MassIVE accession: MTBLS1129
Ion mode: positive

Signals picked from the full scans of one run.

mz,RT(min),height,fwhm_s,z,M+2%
229.139,9.41,8.2e3,3,-,-
429.371,9.44,1.3e4,4,1,-
220.023,9.44,5.2e3,2,1,-
220.026,9.46,5.3e3,3,-,-
209.201,9.50,2.0e4,2,-,-
141.000,9.50,9.9e3,2,-,-
316.931,9.50,7.7e3,2,-,-
167.992,9.50,7.1e3,1,-,-
366.371,9.50,6.5e3,3,-,-
280.095,9.50,6.3e3,3,-,-
318.927,9.50,4.3e3,2,-,-
205.110,9.50,3.5e3,2,-,-
137.107,9.52,4.9e3,142,-,-
236.070,9.53,4.5e3,16,-,-
494.314,9.53,3.7e3,32,-,-
190.105,9.53,3.3e3,8,-,-
220.023,9.57,5.4e3,7,-,-
427.356,9.58,3.6e3,5,-,-
123.092,9.60,1.6e4,146,-,-
236.073,9.60,4.5e3,6,-,-
620.435,9.61,3.8e3,17,-,-
124.202,9.62,9.4e3,97,-,-
248.055,9.62,3.5e3,8,-,-
220.026,9.63,5.0e3,2,-,-
450.289,9.64,3.9e3,10,1,-
494.321,9.65,3.4e3,5,-,-
362.902,9.65,3.6e3,28,-,-
576.408,9.66,6.3e3,61,-,-
245.099,9.66,4.8e3,5,-,-
190.109,9.68,3.5e3,7,-,-
139.097,9.68,3.4e3,118,-,-
620.438,9.70,3.6e3,6,-,-
236.070,9.71,4.7e3,12,-,-
217.107,9.71,1.9e4,4,-,-
429.371,9.73,8.9e3,6,-,-
243.941,9.73,3.5e3,7,-,-
245.102,9.74,4.2e3,3,-,-
247.167,9.76,3.3e3,9,-,-
620.430,9.77,3.5e3,3,-,-
261.130,9.78,1.5e4,85,-,-
406.264,9.79,3.9e3,27,-,-
245.099,9.80,4.2e3,4,-,-
248.059,9.80,3.3e3,4,-,-
248.055,9.82,3.7e3,3,-,-
415.357,9.87,9.3e3,5,-,-
453.333,9.87,4.1e3,5,1,16
417.364,9.87,3.5e3,7,-,-
416.362,9.88,1.3e4,6,-,-
406.258,9.90,3.5e3,3,-,-
738.545,9.91,4.8e3,5,1,12
217.107,9.92,1.8e4,4,-,-
236.073,9.93,4.8e3,3,-,-
220.023,9.96,5.2e3,2,-,-
217.104,9.97,1.9e4,67,-,-
243.938,9.98,4.0e3,8,-,-
494.315,10.00,3.8e3,36,-,-
406.264,10.00,3.7e3,10,-,-
209.198,10.00,1.6e4,2,-,-
338.342,10.00,1.1e4,1,-,-
393.208,10.00,8.7e3,2,-,-
140.999,10.00,8.2e3,1,-,-
310.310,10.00,8.0e3,2,-,-
316.932,10.00,7.9e3,2,-,-
167.994,10.00,6.3e3,1,-,-
236.070,10.01,6.1e3,16,-,-
247.167,10.01,3.8e3,15,-,-
248.052,10.01,3.3e3,4,-,-
230.141,10.01,3.3e3,4,-,-
488.357,10.01,4.9e3,52,-,-
245.099,10.02,4.6e3,11,-,-
229.141,10.03,1.0e4,37,-,-
229.139,10.08,9.9e3,3,-,-
190.107,10.08,3.6e3,32,-,-
220.023,10.09,5.3e3,3,-,-
558.485,10.12,1.7e4,4,1,-
518.494,10.12,8.3e3,5,1,10
518.489,10.13,8.8e3,3,1,10
247.163,10.13,4.7e3,4,-,-
245.099,10.13,4.0e3,3,-,-
165.115,10.14,4.2e3,3,-,-
492.477,10.14,3.3e3,4,1,-
220.023,10.17,5.4e3,2,-,-
532.384,10.17,6.6e3,42,-,-
445.368,10.18,6.1e3,6,1,-
429.585,10.19,3.7e3,4,1,-
229.142,10.21,1.0e4,11,-,-
248.055,10.21,3.7e3,6,-,-
220.026,10.23,5.5e3,3,-,-
247.167,10.24,4.4e3,8,1,-
406.264,10.24,3.8e3,20,-,-
217.104,10.25,1.8e4,15,-,-
620.435,10.25,4.0e3,33,-,-
229.139,10.27,9.2e3,11,-,-
247.163,10.28,3.8e3,3,-,-
245.099,10.39,4.3e3,2,-,-
620.434,10.40,3.7e3,7,-,-
247.163,10.42,4.4e3,12,-,-
220.023,10.48,6.0e3,5,-,-
164.118,10.50,4.1e3,41,-,-
152.117,10.50,3.7e3,109,-,-
